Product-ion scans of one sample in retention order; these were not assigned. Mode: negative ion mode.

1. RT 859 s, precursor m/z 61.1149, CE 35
peak_mz = [60.992];
abundance = [1000];

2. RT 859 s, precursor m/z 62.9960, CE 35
peak_mz = [62.996];
abundance = [1000];

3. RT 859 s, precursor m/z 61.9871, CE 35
peak_mz = [60.992, 61.987, 61.995];
abundance = [5, 1000, 301];

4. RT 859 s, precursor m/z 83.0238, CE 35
peak_mz = [56.000, 65.013, 83.024];
abundance = [6, 13, 1000];

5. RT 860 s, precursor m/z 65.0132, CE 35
peak_mz = [64.005, 64.969, 65.013];
abundance = [25, 11, 1000];

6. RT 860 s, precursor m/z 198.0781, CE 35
peak_mz = [65.013, 74.992, 130.040, 132.983, 137.940, 138.937, 141.001, 144.056, 156.056, 157.051, 171.067, 172.976, 184.936, 198.078];
abundance = [242, 616, 224, 783, 132, 242, 198, 160, 239, 234, 912, 1000, 187, 539];

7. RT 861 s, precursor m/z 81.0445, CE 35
peak_mz = [64.018, 65.013, 67.071, 68.898, 74.881, 78.958, 81.045];
abundance = [64, 192, 9, 10, 8, 10, 1000];

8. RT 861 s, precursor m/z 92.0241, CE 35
peak_mz = [50.002, 65.013, 75.989, 92.024];
abundance = [55, 1000, 37, 598];

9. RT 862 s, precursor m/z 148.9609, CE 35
peak_mz = [74.993, 75.993, 148.961];
abundance = [566, 12, 1000];

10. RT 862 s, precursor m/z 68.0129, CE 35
peak_mz = [50.002, 65.997, 68.013];
abundance = [355, 27, 1000];

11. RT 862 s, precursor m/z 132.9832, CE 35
peak_mz = [65.013, 74.993, 91.029, 93.000, 106.040, 115.002, 132.983];
abundance = [8, 77, 6, 9, 7, 7, 1000];

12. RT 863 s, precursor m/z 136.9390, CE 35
peak_mz = [93.033, 136.939];
abundance = [7, 1000];

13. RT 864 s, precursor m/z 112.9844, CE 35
peak_mz = [68.995, 112.984];
abundance = [1000, 43];

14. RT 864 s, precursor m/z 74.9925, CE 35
peak_mz = [74.993];
abundance = [1000];

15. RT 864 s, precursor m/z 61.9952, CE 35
peak_mz = [60.992, 61.987, 61.995];
abundance = [6, 1000, 308];

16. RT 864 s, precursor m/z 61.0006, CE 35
peak_mz = [60.992];
abundance = [1000];

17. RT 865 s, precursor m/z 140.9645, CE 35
peak_mz = [63.961, 74.993, 140.965];
abundance = [56, 1000, 22];

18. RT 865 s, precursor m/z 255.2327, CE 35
peak_mz = [74.993, 136.939, 138.936, 172.976, 207.948, 215.943, 226.959, 228.933, 241.923, 241.935, 242.922, 250.940, 255.233];
abundance = [12, 10, 6, 7, 16, 8, 5, 10, 15, 7, 7, 9, 1000];

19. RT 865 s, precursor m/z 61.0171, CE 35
peak_mz = [60.992];
abundance = [1000];

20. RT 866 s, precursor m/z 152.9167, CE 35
peak_mz = [57.087, 66.946, 74.993, 84.910, 96.959, 125.058, 134.960, 152.917];
abundance = [6, 5, 40, 5, 5, 5, 43, 1000];

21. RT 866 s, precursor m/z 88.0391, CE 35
peak_mz = [51.796, 65.150, 65.829, 71.593, 77.822, 81.631, 81.651, 88.039];
abundance = [95, 97, 105, 112, 102, 111, 108, 1000];

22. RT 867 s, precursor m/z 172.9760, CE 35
peak_mz = [65.013, 74.993, 90.970, 91.029, 119.024, 132.056, 132.983, 133.984, 146.035, 154.947, 154.959, 172.976];
abundance = [35, 434, 147, 25, 21, 91, 1000, 38, 43, 95, 64, 800];

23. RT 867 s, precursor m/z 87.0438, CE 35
peak_mz = [56.697, 59.341, 61.168, 65.729, 65.769, 71.347, 74.690, 87.044];
abundance = [31, 36, 39, 33, 34, 32, 38, 1000];

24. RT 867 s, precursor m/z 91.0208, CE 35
peak_mz = [50.002, 59.966, 64.018, 74.990, 91.021];
abundance = [379, 58, 88, 1000, 278];

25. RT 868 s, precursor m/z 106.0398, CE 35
peak_mz = [59.995, 64.018, 65.013, 79.029, 106.040];
abundance = [16, 124, 161, 9, 1000];

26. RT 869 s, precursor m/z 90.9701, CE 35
peak_mz = [50.002, 59.966, 64.018, 72.021, 74.990, 75.902, 87.109, 90.970];
abundance = [28, 6, 7, 6, 100, 6, 7, 1000];

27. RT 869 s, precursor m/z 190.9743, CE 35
peak_mz = [74.993, 90.970, 132.983, 150.959, 164.939, 172.964, 190.974];
abundance = [5, 14, 15, 12, 47, 7, 1000];

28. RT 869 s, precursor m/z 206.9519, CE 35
peak_mz = [74.993, 126.904, 132.983, 206.952];
abundance = [13, 10, 63, 1000];

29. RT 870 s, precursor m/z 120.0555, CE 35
peak_mz = [57.011, 61.987, 65.013, 66.026, 79.029, 93.009, 94.992, 120.056];
abundance = [11, 16, 46, 13, 38, 12, 16, 1000];

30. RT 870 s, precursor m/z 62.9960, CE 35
peak_mz = [62.996];
abundance = [1000];

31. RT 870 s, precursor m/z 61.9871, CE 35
peak_mz = [60.992, 61.987, 61.995];
abundance = [7, 1000, 308];

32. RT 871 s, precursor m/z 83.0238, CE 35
peak_mz = [56.000, 65.013, 83.024];
abundance = [7, 18, 1000];

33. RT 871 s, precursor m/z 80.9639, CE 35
peak_mz = [53.045, 64.018, 65.013, 71.949, 73.890, 78.958, 80.964];
abundance = [6, 31, 110, 6, 6, 10, 1000];

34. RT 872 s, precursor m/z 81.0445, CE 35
peak_mz = [64.018, 65.013, 78.110, 78.895, 78.958, 79.069, 81.045];
abundance = [45, 186, 9, 9, 12, 10, 1000];

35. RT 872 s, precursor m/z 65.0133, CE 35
peak_mz = [56.988, 60.058, 65.013];
abundance = [5, 5, 1000];

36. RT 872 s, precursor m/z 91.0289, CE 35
peak_mz = [50.002, 59.966, 65.907, 65.926, 66.004, 74.990, 91.029];
abundance = [175, 66, 53, 50, 48, 1000, 850];

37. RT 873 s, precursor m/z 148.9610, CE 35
peak_mz = [74.993, 75.993, 106.040, 148.961];
abundance = [585, 16, 12, 1000];

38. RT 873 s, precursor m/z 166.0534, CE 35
peak_mz = [74.993, 78.958, 79.956, 80.964, 81.045, 82.040, 90.009, 120.945, 122.835, 124.051, 166.054];
abundance = [27, 168, 459, 41, 15, 16, 14, 12, 10, 26, 1000];

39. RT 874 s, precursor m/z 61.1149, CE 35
peak_mz = [60.992];
abundance = [1000];

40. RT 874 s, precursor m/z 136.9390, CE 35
peak_mz = [93.033, 136.939];
abundance = [9, 1000];

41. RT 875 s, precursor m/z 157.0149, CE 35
peak_mz = [65.013, 74.993, 78.972, 79.980, 90.970, 92.049, 93.053, 115.029, 130.040, 132.983, 133.984, 134.981, 157.015];
abundance = [32, 246, 44, 65, 909, 131, 589, 25, 109, 20, 206, 35, 1000];

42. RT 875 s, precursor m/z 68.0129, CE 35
peak_mz = [50.002, 65.997, 68.013];
abundance = [332, 31, 1000];

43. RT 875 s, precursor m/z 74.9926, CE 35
peak_mz = [74.993];
abundance = [1000];

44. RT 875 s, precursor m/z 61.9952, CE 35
peak_mz = [60.992, 61.987, 61.995];
abundance = [5, 1000, 318];

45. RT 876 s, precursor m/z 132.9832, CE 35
peak_mz = [74.993, 93.000, 132.983];
abundance = [88, 16, 1000];

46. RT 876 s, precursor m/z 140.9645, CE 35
peak_mz = [63.961, 74.993];
abundance = [47, 1000];

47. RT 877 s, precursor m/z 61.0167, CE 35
peak_mz = [60.992];
abundance = [1000];

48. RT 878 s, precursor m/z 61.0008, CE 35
peak_mz = [60.992];
abundance = [1000];

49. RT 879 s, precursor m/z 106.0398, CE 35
peak_mz = [59.995, 64.018, 65.013, 69.878, 85.995, 103.919, 106.040];
abundance = [18, 102, 139, 5, 5, 6, 1000];

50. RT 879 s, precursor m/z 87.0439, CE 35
peak_mz = [57.530, 58.732, 59.717, 64.941, 71.408, 71.424, 71.534, 87.044];
abundance = [39, 40, 31, 28, 30, 31, 31, 1000];

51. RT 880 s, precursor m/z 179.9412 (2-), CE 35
peak_mz = [58.873, 66.299, 74.993, 75.233, 138.067, 140.965, 152.884, 167.452, 179.942, 206.952, 214.807, 222.186, 235.766, 260.432];
abundance = [149, 136, 1000, 162, 254, 376, 141, 228, 198, 352, 154, 292, 137, 133];

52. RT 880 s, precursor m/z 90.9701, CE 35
peak_mz = [50.002, 59.966, 68.071, 74.990, 90.970];
abundance = [27, 8, 6, 99, 1000];

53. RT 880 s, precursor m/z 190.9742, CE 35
peak_mz = [74.993, 90.970, 132.983, 150.959, 164.939, 190.974];
abundance = [5, 16, 13, 10, 48, 1000];

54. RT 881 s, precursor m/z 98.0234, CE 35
peak_mz = [77.993, 83.961, 98.024];
abundance = [30, 28, 1000];

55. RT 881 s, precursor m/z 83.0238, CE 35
peak_mz = [65.013, 83.024];
abundance = [15, 1000];

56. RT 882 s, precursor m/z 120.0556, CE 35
peak_mz = [65.013, 65.997, 79.029, 112.041, 120.056];
abundance = [57, 17, 39, 19, 1000];

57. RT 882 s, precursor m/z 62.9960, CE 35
peak_mz = [60.992, 62.996];
abundance = [5, 1000];

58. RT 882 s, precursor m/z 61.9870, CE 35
peak_mz = [60.992, 61.987, 61.995];
abundance = [6, 1000, 302];

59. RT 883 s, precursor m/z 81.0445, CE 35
peak_mz = [64.018, 65.013, 78.958, 81.045];
abundance = [40, 169, 20, 1000];

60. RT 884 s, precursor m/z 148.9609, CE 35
peak_mz = [74.993, 75.993, 148.961];
abundance = [594, 16, 1000];

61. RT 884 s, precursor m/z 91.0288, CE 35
peak_mz = [50.002, 59.966, 74.990, 91.029];
abundance = [148, 117, 1000, 563];

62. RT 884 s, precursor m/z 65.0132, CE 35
peak_mz = [64.005, 64.969, 65.013];
abundance = [20, 9, 1000];

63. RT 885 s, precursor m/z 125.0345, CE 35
peak_mz = [65.997, 67.029, 68.993, 69.013, 69.037, 114.049, 117.962, 125.035];
abundance = [1000, 712, 787, 904, 556, 667, 614, 733];

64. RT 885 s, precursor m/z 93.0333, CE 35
peak_mz = [65.013, 65.038, 65.997, 67.066, 73.010, 74.990, 90.970, 93.033];
abundance = [38, 15, 20, 7, 51, 18, 41, 1000];

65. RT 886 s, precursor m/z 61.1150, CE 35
peak_mz = [60.992];
abundance = [1000];

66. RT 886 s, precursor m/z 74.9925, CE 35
peak_mz = [74.993];
abundance = [1000];

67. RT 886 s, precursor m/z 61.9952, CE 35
peak_mz = [61.987, 61.995];
abundance = [1000, 327];

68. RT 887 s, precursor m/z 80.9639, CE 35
peak_mz = [64.018, 65.013, 78.958, 80.964];
abundance = [48, 132, 14, 1000];

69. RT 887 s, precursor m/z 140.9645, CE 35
peak_mz = [63.961, 74.993];
abundance = [38, 1000];

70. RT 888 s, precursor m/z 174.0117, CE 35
peak_mz = [65.013, 74.993, 75.993, 85.028, 86.032, 112.011, 129.018, 130.022, 132.056, 132.983, 133.984, 134.981, 148.961, 174.011];
abundance = [30, 138, 53, 566, 1000, 138, 51, 208, 34, 81, 240, 56, 155, 39];

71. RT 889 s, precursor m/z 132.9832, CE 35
peak_mz = [65.013, 74.990, 74.993, 91.029, 93.000, 106.040, 132.983];
abundance = [9, 11, 79, 10, 17, 6, 1000];

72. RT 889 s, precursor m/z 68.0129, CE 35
peak_mz = [50.002, 65.997, 68.013];
abundance = [363, 39, 1000];

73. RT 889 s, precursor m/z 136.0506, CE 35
peak_mz = [63.075, 63.961, 67.029, 76.990, 81.045, 93.033, 95.024, 96.032, 106.040, 109.040, 118.040, 133.948, 133.984, 136.051];
abundance = [210, 324, 221, 314, 268, 222, 314, 469, 399, 339, 278, 224, 350, 1000];

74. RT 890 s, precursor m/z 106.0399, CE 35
peak_mz = [59.995, 64.018, 65.013, 79.029, 106.040];
abundance = [15, 103, 128, 9, 1000];

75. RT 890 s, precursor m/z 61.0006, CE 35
peak_mz = [60.992];
abundance = [1000];

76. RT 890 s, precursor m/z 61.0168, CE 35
peak_mz = [60.992];
abundance = [1000];

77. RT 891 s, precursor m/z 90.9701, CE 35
peak_mz = [50.002, 58.016, 62.955, 74.990, 90.970];
abundance = [34, 7, 8, 98, 1000];

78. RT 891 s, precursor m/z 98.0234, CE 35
peak_mz = [70.029, 72.897, 98.024];
abundance = [31, 22, 1000];

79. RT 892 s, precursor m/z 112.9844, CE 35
peak_mz = [68.995, 112.985];
abundance = [1000, 36];

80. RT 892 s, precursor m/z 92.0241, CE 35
peak_mz = [50.002, 65.013, 75.989, 92.024];
abundance = [41, 1000, 31, 601];

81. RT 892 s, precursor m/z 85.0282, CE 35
peak_mz = [81.871, 85.028];
abundance = [14, 1000];

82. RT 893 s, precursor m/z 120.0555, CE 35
peak_mz = [61.987, 65.997, 79.029, 94.992, 120.056];
abundance = [20, 20, 33, 31, 1000];

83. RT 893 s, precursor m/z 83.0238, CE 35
peak_mz = [65.013, 83.024];
abundance = [15, 1000];

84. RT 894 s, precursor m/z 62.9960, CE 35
peak_mz = [60.992, 62.996];
abundance = [7, 1000];

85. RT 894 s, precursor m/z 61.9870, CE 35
peak_mz = [60.992, 61.987, 61.995];
abundance = [6, 1000, 326];

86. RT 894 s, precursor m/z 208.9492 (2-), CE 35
peak_mz = [74.992, 134.981, 182.958, 191.974, 195.947, 195.958, 196.447, 196.458, 206.952, 208.949, 217.953, 218.452, 226.952, 252.940];
abundance = [37, 62, 15, 25, 19, 32, 22, 34, 32, 1000, 32, 13, 17, 63];

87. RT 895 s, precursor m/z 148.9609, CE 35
peak_mz = [74.993, 75.993, 148.961];
abundance = [564, 12, 1000];

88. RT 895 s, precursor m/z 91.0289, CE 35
peak_mz = [50.002, 59.966, 74.990, 91.029];
abundance = [220, 34, 618, 1000];

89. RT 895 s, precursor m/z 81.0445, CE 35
peak_mz = [50.956, 50.989, 64.018, 65.013, 65.891, 78.917, 78.958, 81.045];
abundance = [8, 9, 43, 159, 11, 7, 16, 1000];

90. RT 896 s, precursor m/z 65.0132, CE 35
peak_mz = [64.005, 64.969, 65.013];
abundance = [25, 11, 1000];

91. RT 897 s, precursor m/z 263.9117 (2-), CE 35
peak_mz = [215.938, 216.438, 221.591, 224.943, 225.443, 228.927, 237.932, 238.433, 250.910, 250.922, 251.424, 259.428, 259.927, 263.912];
abundance = [464, 205, 223, 1000, 617, 443, 890, 436, 234, 738, 380, 286, 324, 204];

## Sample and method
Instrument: Q Exactive
Study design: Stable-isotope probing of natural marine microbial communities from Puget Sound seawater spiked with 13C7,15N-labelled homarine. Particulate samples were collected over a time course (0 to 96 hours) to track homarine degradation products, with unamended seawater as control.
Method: HILIC negative mode DDA
Material: standard mix of compounds in water
Run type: standard
Sample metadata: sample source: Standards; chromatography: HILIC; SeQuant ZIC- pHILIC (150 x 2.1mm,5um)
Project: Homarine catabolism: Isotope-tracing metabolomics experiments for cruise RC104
